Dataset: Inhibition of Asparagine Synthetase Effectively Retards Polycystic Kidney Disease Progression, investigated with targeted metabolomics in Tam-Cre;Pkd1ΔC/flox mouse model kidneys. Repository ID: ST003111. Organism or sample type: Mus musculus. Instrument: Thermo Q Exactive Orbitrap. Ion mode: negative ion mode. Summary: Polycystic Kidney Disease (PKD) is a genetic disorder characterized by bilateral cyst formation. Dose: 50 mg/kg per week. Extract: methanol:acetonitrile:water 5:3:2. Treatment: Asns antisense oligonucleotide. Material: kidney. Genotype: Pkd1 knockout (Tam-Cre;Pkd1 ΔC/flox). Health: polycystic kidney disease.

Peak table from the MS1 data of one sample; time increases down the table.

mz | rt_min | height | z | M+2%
629.003 | 2.36 | 2.0e5 | - | -
136.863 | 2.36 | 1.8e5 | - | -
166.040 | 2.36 | 1.8e5 | - | -
878.602 | 2.36 | 1.5e5 | - | -
368.193 | 2.36 | 1.5e5 | - | -
397.255 | 2.36 | 1.1e5 | - | -
257.212 | 2.36 | 7.7e4 | - | -
723.980 | 2.36 | 6.3e4 | - | -
173.046 | 2.36 | 6.1e5 | - | -
223.170 | 2.36 | 4.4e5 | - | -
295.228 | 2.36 | 2.0e5 | - | -
283.228 | 2.36 | 1.7e5 | - | -
469.292 | 2.36 | 1.2e5 | - | -
553.466 | 2.36 | 1.1e5 | - | -
719.487 | 2.36 | 7.9e4 | - | -
455.268 | 2.36 | 6.6e4 | - | -
726.500 | 2.36 | 5.5e4 | - | -
78.919 | 2.37 | 5.8e5 | - | -
389.322 | 2.37 | 4.9e5 | - | -
99.926 | 2.37 | 2.5e5 | - | -
342.173 | 2.37 | 2.0e5 | - | -
354.203 | 2.37 | 6.3e4 | - | -
888.624 | 2.37 | 1.3e5 | - | -
194.049 | 2.37 | 1.0e5 | - | -
784.492 | 2.37 | 8.5e4 | - | -
156.912 | 2.37 | 8.4e4 | - | -
196.028 | 2.37 | 8.0e4 | - | -
223.028 | 2.37 | 7.2e4 | - | -
169.051 | 2.37 | 7.2e4 | - | -
803.564 | 2.37 | 6.9e4 | - | -
82.954 | 2.37 | 6.8e4 | - | -
443.242 | 2.38 | 6.5e5 | - | -
95.280 | 2.38 | 6.1e5 | - | -
789.527 | 2.38 | 5.2e5 | - | -
794.534 | 2.38 | 4.2e5 | - | -
775.550 | 2.38 | 4.1e5 | - | -
98.171 | 2.38 | 3.2e5 | - | -
95.392 | 2.38 | 2.7e5 | - | -
758.477 | 2.38 | 2.2e5 | - | -
136.863 | 2.38 | 2.0e5 | - | -
862.609 | 2.38 | 1.9e5 | - | -
91.282 | 2.38 | 1.8e5 | - | -
98.283 | 2.38 | 1.2e5 | - | -
723.497 | 2.38 | 1.1e5 | - | -
710.476 | 2.38 | 1.1e5 | - | -
563.249 | 2.38 | 1.1e5 | - | -
91.394 | 2.38 | 9.4e4 | - | -
427.307 | 2.38 | 8.7e4 | - | -
161.046 | 2.38 | 7.6e4 | - | -
417.172 | 2.38 | 7.2e4 | - | -
203.082 | 2.38 | 4.9e5 | - | -
160.937 | 2.38 | 1.3e5 | - | -
217.072 | 2.38 | 9.8e4 | - | -
287.114 | 2.38 | 9.7e4 | - | -
242.176 | 2.38 | 9.4e4 | - | -
487.268 | 2.38 | 8.8e4 | - | -
221.082 | 2.38 | 7.7e4 | - | -
199.098 | 2.38 | 7.4e4 | - | -
160.943 | 2.38 | 6.0e4 | - | -
287.994 | 2.38 | 5.9e4 | - | -
127.001 | 2.38 | 5.4e4 | - | -
327.254 | 2.38 | 1.1e5 | - | -
390.331 | 2.38 | 1.1e5 | - | -
84.009 | 2.38 | 1.0e5 | - | -
259.082 | 2.38 | 9.3e4 | - | -
538.377 | 2.38 | 6.0e4 | - | -
297.280 | 2.39 | 2.5e5 | - | -
444.245 | 2.39 | 1.6e5 | - | -
305.187 | 2.39 | 6.7e4 | - | -
311.259 | 2.39 | 1.3e5 | - | -
211.170 | 2.39 | 1.0e5 | - | -
679.547 | 2.39 | 6.6e4 | - | -
552.273 | 2.40 | 1.6e5 | 1 | -
795.539 | 2.40 | 1.3e5 | - | -
873.564 | 2.40 | 1.3e5 | - | -
599.508 | 2.40 | 8.6e4 | - | -
481.302 | 2.40 | 7.3e4 | - | -
379.244 | 2.40 | 6.6e4 | - | -
331.140 | 2.40 | 5.6e4 | - | -
871.443 | 2.40 | 7.8e4 | - | -
85.725 | 2.41 | 2.3e5 | - | -
265.181 | 2.41 | 1.9e5 | - | -
85.836 | 2.41 | 1.0e5 | - | -
341.196 | 2.41 | 6.6e4 | - | -
495.318 | 2.41 | 6.3e4 | - | -
847.550 | 2.41 | 2.8e5 | 1 | -
164.021 | 2.41 | 6.6e4 | - | -
789.549 | 2.41 | 6.2e4 | - | -
585.529 | 2.42 | 1.9e5 | - | -
315.254 | 2.42 | 1.7e5 | - | -
256.236 | 2.42 | 1.3e5 | - | -
761.476 | 2.42 | 1.0e5 | - | -
501.398 | 2.42 | 8.2e4 | - | -
895.534 | 2.42 | 8.1e4 | - | -
291.200 | 2.42 | 7.6e4 | - | -
669.299 | 2.42 | 5.9e4 | - | -
806.499 | 2.42 | 5.9e4 | - | -
470.287 | 2.42 | 5.5e4 | - | -
776.553 | 2.42 | 1.3e5 | - | -
122.976 | 2.42 | 1.0e5 | - | -
74.025 | 2.42 | 9.5e4 | - | -
227.015 | 2.42 | 8.6e4 | - | -
902.523 | 2.42 | 6.4e4 | - | -
787.532 | 2.42 | 5.9e4 | - | -
160.943 | 2.42 | 5.8e4 | - | -
378.302 | 2.42 | 5.4e4 | - | -
135.971 | 2.42 | 5.4e4 | - | -
557.333 | 2.42 | 1.5e5 | - | -
389.283 | 2.42 | 1.2e5 | - | -
249.186 | 2.42 | 1.1e5 | - | -
160.038 | 2.42 | 8.6e4 | - | -
99.020 | 2.42 | 7.4e4 | - | -
201.957 | 2.43 | 1.7e5 | - | -
469.293 | 2.43 | 1.2e5 | - | -
65.015 | 2.43 | 7.9e4 | - | -
390.294 | 2.43 | 6.7e4 | - | -
673.563 | 2.43 | 3.7e5 | 1 | -
333.220 | 2.43 | 1.3e5 | - | -
677.449 | 2.43 | 9.5e4 | - | -
615.360 | 2.43 | 5.5e4 | - | -
381.260 | 2.43 | 5.4e4 | - | -
743.487 | 2.44 | 1.3e5 | - | -
607.443 | 2.44 | 1.0e5 | - | -
415.270 | 2.44 | 7.7e4 | - | -
185.118 | 2.44 | 7.6e4 | - | -
295.158 | 2.44 | 7.6e4 | - | -
173.118 | 2.44 | 6.4e4 | - | -
361.187 | 2.44 | 2.2e5 | - | -
797.534 | 2.45 | 5.0e5 | 1 | 17
301.166 | 2.45 | 1.9e5 | - | -
808.509 | 2.45 | 1.0e5 | - | -
145.051 | 2.45 | 1.9e5 | - | -
377.299 | 2.46 | 3.2e5 | - | -
305.179 | 2.46 | 6.8e4 | - | -
161.046 | 2.46 | 6.6e4 | - | -
344.170 | 2.46 | 6.2e4 | - | -
225.008 | 2.46 | 5.6e4 | - | -
136.965 | 2.46 | 5.6e4 | - | -
231.087 | 2.46 | 1.3e5 | - | -
807.502 | 2.46 | 1.3e5 | - | -
551.363 | 2.46 | 1.1e5 | - | -
512.290 | 2.46 | 1.0e5 | - | -
755.486 | 2.46 | 8.3e4 | - | -
752.551 | 2.46 | 7.9e4 | - | -
515.235 | 2.46 | 7.2e4 | - | -
174.049 | 2.46 | 7.0e4 | - | -
390.294 | 2.46 | 6.7e4 | - | -
125.900 | 2.46 | 6.6e4 | - | -
140.986 | 2.46 | 6.0e4 | - | -
737.476 | 2.47 | 1.9e5 | - | -
160.937 | 2.47 | 1.0e5 | - | -
159.942 | 2.47 | 8.2e4 | - | -
679.547 | 2.47 | 7.0e4 | - | -
742.482 | 2.47 | 6.0e4 | - | -
455.268 | 2.47 | 5.9e4 | - | -
136.863 | 2.47 | 1.8e5 | - | -
851.564 | 2.47 | 1.1e5 | - | -
269.212 | 2.47 | 3.8e5 | 1 | -
213.150 | 2.47 | 8.7e4 | - | -
96.009 | 2.47 | 6.6e4 | - | -
315.145 | 2.47 | 5.4e4 | - | -
470.287 | 2.47 | 5.4e4 | - | -
275.202 | 2.48 | 1.1e5 | - | -
405.286 | 2.48 | 1.0e5 | - | -
84.835 | 2.48 | 8.3e4 | - | -
738.480 | 2.48 | 7.1e4 | - | -
369.301 | 2.48 | 2.4e5 | 1 | -
84.724 | 2.48 | 1.8e5 | - | -
429.286 | 2.48 | 1.8e5 | - | -
539.326 | 2.48 | 1.4e5 | 1 | -
601.523 | 2.48 | 1.2e5 | - | -
341.270 | 2.48 | 1.1e5 | - | -
571.349 | 2.48 | 7.3e4 | - | -
852.575 | 2.48 | 7.2e4 | - | -
369.267 | 2.48 | 6.4e4 | - | -
793.502 | 2.49 | 5.8e5 | 1 | -
271.228 | 2.49 | 5.7e5 | 1 | -
299.202 | 2.49 | 4.6e5 | - | -
555.481 | 2.49 | 4.4e5 | 1 | -
823.550 | 2.49 | 4.2e5 | 1 | -
629.497 | 2.49 | 3.0e5 | 1 | -
426.188 | 2.49 | 1.8e5 | - | -
531.391 | 2.49 | 1.1e5 | - | -
922.490 | 2.49 | 7.6e4 | - | -
389.255 | 2.49 | 7.2e4 | - | -
243.124 | 2.49 | 6.3e4 | - | -
501.434 | 2.49 | 5.5e4 | - | -
301.129 | 2.49 | 5.2e4 | - | -
375.277 | 2.49 | 1.0e5 | - | -
404.328 | 2.49 | 8.1e4 | - | -
763.490 | 2.49 | 6.3e4 | - | -
261.985 | 2.49 | 6.2e4 | - | -
145.965 | 2.49 | 6.2e4 | - | -
203.056 | 2.49 | 5.4e4 | - | -
136.863 | 2.50 | 2.1e5 | - | -
309.174 | 2.50 | 7.0e4 | - | -
313.239 | 2.50 | 6.7e4 | - | -
327.254 | 2.50 | 1.7e5 | - | -
867.539 | 2.50 | 1.5e5 | 1 | -
795.507 | 2.50 | 1.3e5 | - | -
390.294 | 2.50 | 1.0e5 | - | -
688.582 | 2.50 | 8.3e4 | - | -
430.215 | 2.50 | 7.1e4 | - | -
92.614 | 2.50 | 7.0e4 | - | -
538.377 | 2.50 | 6.4e4 | - | -
185.155 | 2.50 | 5.4e4 | - | -
547.422 | 2.51 | 8.0e4 | - | -
119.035 | 2.51 | 7.5e4 | - | -
207.106 | 2.51 | 5.4e4 | - | -
78.919 | 2.51 | 5.3e5 | - | -
543.481 | 2.51 | 4.8e5 | - | -
528.273 | 2.51 | 3.5e5 | 1 | -
467.276 | 2.51 | 5.8e4 | - | -
871.534 | 2.52 | 2.8e5 | 1 | -
476.278 | 2.52 | 2.2e5 | 1 | -
201.958 | 2.52 | 2.0e5 | - | -
631.513 | 2.52 | 9.5e4 | - | -
564.344 | 2.52 | 9.6e4 | - | -
251.202 | 2.53 | 5.0e5 | 1 | -
223.028 | 2.53 | 3.0e5 | - | -
581.497 | 2.53 | 1.0e5 | - | -
397.332 | 2.53 | 8.0e4 | - | -
377.299 | 2.54 | 3.6e5 | - | -
136.863 | 2.54 | 1.8e5 | - | -
240.059 | 2.54 | 1.5e5 | - | -
339.327 | 2.54 | 6.2e4 | - | -
132.868 | 2.54 | 6.3e5 | - | -
712.492 | 2.54 | 1.3e5 | - | -
151.040 | 2.54 | 9.3e4 | - | -
297.244 | 2.55 | 6.2e5 | - | -
389.288 | 2.55 | 1.8e5 | 1 | -
129.019 | 2.55 | 1.4e5 | - | -
627.539 | 2.55 | 1.4e5 | - | -
361.260 | 2.55 | 1.0e5 | - | -
831.595 | 2.55 | 8.7e4 | - | -
249.153 | 2.55 | 6.7e4 | - | -
145.051 | 2.55 | 6.6e4 | - | -
738.479 | 2.55 | 6.2e4 | - | -
521.397 | 2.55 | 5.6e4 | - | -
600.204 | 2.55 | 5.5e4 | - | -
593.373 | 2.55 | 5.2e5 | 1 | -
78.919 | 2.55 | 5.2e5 | - | -
418.344 | 2.55 | 3.1e5 | - | -
760.493 | 2.55 | 2.6e5 | - | -
136.863 | 2.55 | 2.1e5 | - | -
824.552 | 2.55 | 1.9e5 | - | -
383.317 | 2.55 | 1.4e5 | - | -
241.072 | 2.55 | 1.2e5 | - | -
127.040 | 2.55 | 1.2e5 | - | -
375.278 | 2.55 | 1.1e5 | - | -
713.495 | 2.55 | 1.1e5 | - | -
229.108 | 2.55 | 9.6e4 | - | -
854.592 | 2.55 | 8.3e4 | - | -
418.299 | 2.55 | 7.7e4 | - | -
741.527 | 2.55 | 7.5e4 | - | -
586.532 | 2.55 | 7.4e4 | - | -
201.113 | 2.55 | 7.0e4 | - | -
778.503 | 2.55 | 6.0e4 | - | -
787.533 | 2.55 | 5.7e4 | - | -
93.824 | 2.55 | 5.6e4 | - | -
269.212 | 2.55 | 5.3e4 | - | -
339.291 | 2.56 | 4.2e5 | - | -
687.579 | 2.56 | 1.4e5 | - | -
536.407 | 2.56 | 1.1e5 | - | -
393.312 | 2.56 | 1.0e5 | - | -
185.118 | 2.56 | 8.8e4 | - | -
475.382 | 2.56 | 7.1e4 | - | -
187.098 | 2.56 | 2.2e5 | - | -
443.302 | 2.56 | 1.5e5 | - | -
443.260 | 2.56 | 9.3e4 | - | -
763.492 | 2.56 | 7.7e4 | - | -
227.093 | 2.56 | 7.6e4 | - | -
922.491 | 2.56 | 7.0e4 | - | -
185.046 | 2.56 | 6.8e4 | - | -
451.325 | 2.56 | 6.5e4 | - | -
305.192 | 2.56 | 5.7e4 | - | -
789.549 | 2.56 | 5.6e4 | - | -
870.621 | 2.56 | 5.4e4 | - | -
135.895 | 2.56 | 3.5e5 | - | -
132.900 | 2.56 | 1.9e5 | - | -
165.041 | 2.56 | 1.9e5 | - | -
117.056 | 2.56 | 1.1e5 | - | -
160.937 | 2.56 | 9.2e4 | - | -
588.342 | 2.56 | 8.9e4 | - | -
85.030 | 2.56 | 7.0e4 | - | -
393.287 | 2.56 | 7.0e4 | - | -
124.007 | 2.56 | 6.5e4 | - | -
271.119 | 2.56 | 6.3e4 | - | -
140.986 | 2.56 | 5.5e4 | - | -
313.079 | 2.57 | 2.6e5 | - | -
437.291 | 2.57 | 2.3e5 | - | -
169.051 | 2.57 | 9.9e4 | - | -
130.944 | 2.57 | 8.9e4 | - | -
846.616 | 2.57 | 8.8e4 | - | -
101.061 | 2.57 | 7.5e4 | - | -
783.500 | 2.57 | 7.4e4 | - | -
127.001 | 2.57 | 7.4e4 | - | -
743.543 | 2.57 | 7.4e4 | - | -
430.215 | 2.57 | 7.3e4 | - | -
569.282 | 2.57 | 6.8e4 | - | -
843.594 | 2.57 | 6.5e4 | - | -
203.056 | 2.57 | 6.1e4 | - | -
299.150 | 2.57 | 5.8e4 | - | -
389.326 | 2.57 | 5.5e5 | - | -
385.100 | 2.57 | 4.2e5 | 1 | -
325.078 | 2.57 | 3.8e5 | - | -
413.246 | 2.57 | 8.5e4 | - | -
126.936 | 2.57 | 8.4e4 | - | -
655.456 | 2.57 | 7.0e4 | - | -
678.552 | 2.57 | 6.8e4 | - | -
607.513 | 2.58 | 3.6e5 | 1 | -
389.330 | 2.58 | 2.2e5 | - | -
173.082 | 2.58 | 1.7e5 | - | -
780.518 | 2.58 | 1.1e5 | - | -
326.078 | 2.58 | 1.0e5 | - | -
171.066 | 2.58 | 7.2e4 | - | -
513.355 | 2.58 | 6.9e4 | - | -
101.062 | 2.58 | 8.0e4 | - | -
641.091 | 2.58 | 6.8e4 | - | -
698.287 | 2.59 | 1.5e5 | - | -
753.226 | 2.59 | 1.2e5 | - | -
633.438 | 2.59 | 1.0e5 | - | -
671.267 | 2.59 | 1.0e5 | - | -
413.291 | 2.59 | 9.4e4 | - | -
803.564 | 2.59 | 7.7e4 | - | -
74.025 | 2.59 | 7.0e4 | - | -
486.274 | 2.59 | 6.3e4 | - | -
695.312 | 2.59 | 4.8e5 | 1 | -
363.210 | 2.59 | 3.7e5 | 1 | 29
681.296 | 2.59 | 1.3e5 | - | -
283.243 | 2.59 | 9.3e4 | - | -
457.317 | 2.59 | 9.0e4 | - | -
390.332 | 2.59 | 6.2e4 | - | -
314.078 | 2.59 | 5.4e4 | - | -
171.103 | 2.60 | 3.0e5 | - | -
801.625 | 2.60 | 2.2e5 | 1 | -
128.035 | 2.60 | 1.1e5 | - | -
287.114 | 2.60 | 7.9e4 | - | -
390.294 | 2.60 | 5.4e4 | - | -
671.565 | 2.60 | 7.0e4 | - | -
355.285 | 2.60 | 6.9e4 | - | -
389.340 | 2.60 | 8.7e4 | - | -
143.035 | 2.60 | 7.0e4 | - | -
569.497 | 2.61 | 2.2e5 | 1 | -
869.555 | 2.61 | 1.8e5 | 1 | -
157.087 | 2.61 | 1.8e5 | - | -
65.015 | 2.61 | 8.8e4 | - | -
164.021 | 2.61 | 6.8e4 | - | -
743.543 | 2.61 | 6.1e4 | - | -
107.923 | 2.61 | 5.4e4 | - | -
299.259 | 2.62 | 1.5e5 | - | -
404.328 | 2.62 | 6.7e4 | - | -
133.992 | 2.62 | 6.3e4 | - | -
205.160 | 2.62 | 5.6e4 | - | -
445.336 | 2.62 | 5.6e4 | - | -
375.277 | 2.63 | 9.3e4 | - | -
285.244 | 2.63 | 7.4e4 | - | -
378.302 | 2.63 | 6.1e4 | - | -
827.563 | 2.63 | 6.1e4 | - | -
83.025 | 2.63 | 3.8e5 | - | -
140.986 | 2.63 | 5.7e4 | - | -
843.539 | 2.64 | 4.0e5 | 1 | 13
241.217 | 2.64 | 2.3e5 | - | -
413.291 | 2.64 | 1.5e5 | 1 | -
159.943 | 2.64 | 1.2e5 | - | -
146.035 | 2.64 | 9.6e4 | - | -
571.513 | 2.64 | 7.4e4 | - | -
315.145 | 2.64 | 6.8e4 | - | -
852.574 | 2.64 | 6.5e4 | - | -
175.061 | 2.64 | 6.3e4 | - | -
843.594 | 2.64 | 6.2e4 | - | -
240.059 | 2.64 | 5.7e4 | - | -
98.395 | 2.64 | 4.7e5 | - | -
145.051 | 2.64 | 9.5e4 | - | -
313.238 | 2.64 | 7.0e4 | - | -
585.364 | 2.65 | 1.2e5 | - | -
726.503 | 2.65 | 6.9e4 | - | -
538.387 | 2.65 | 6.3e4 | - | -
563.249 | 2.65 | 5.6e4 | - | -
98.506 | 2.65 | 4.9e5 | - | -
136.863 | 2.65 | 1.5e5 | - | -
265.217 | 2.65 | 1.3e5 | - | -
201.113 | 2.65 | 6.5e4 | - | -
718.482 | 2.65 | 1.5e5 | - | -
795.518 | 2.65 | 1.5e5 | - | -
807.518 | 2.65 | 1.4e5 | 1 | 41
737.496 | 2.65 | 1.3e5 | - | -
222.125 | 2.65 | 7.8e4 | - | -
787.532 | 2.65 | 7.6e4 | - | -
287.114 | 2.65 | 7.5e4 | - | -
461.312 | 2.65 | 7.0e4 | - | -
112.015 | 2.65 | 5.3e4 | - | -
429.213 | 2.66 | 3.4e5 | 1 | -
789.507 | 2.66 | 3.0e5 | 1 | -
297.244 | 2.66 | 2.1e5 | - | -
397.333 | 2.66 | 1.8e5 | 1 | -
781.502 | 2.66 | 1.7e5 | - | -
389.288 | 2.66 | 1.5e5 | 1 | -
800.553 | 2.66 | 1.3e5 | - | -
298.156 | 2.66 | 1.2e5 | - | -
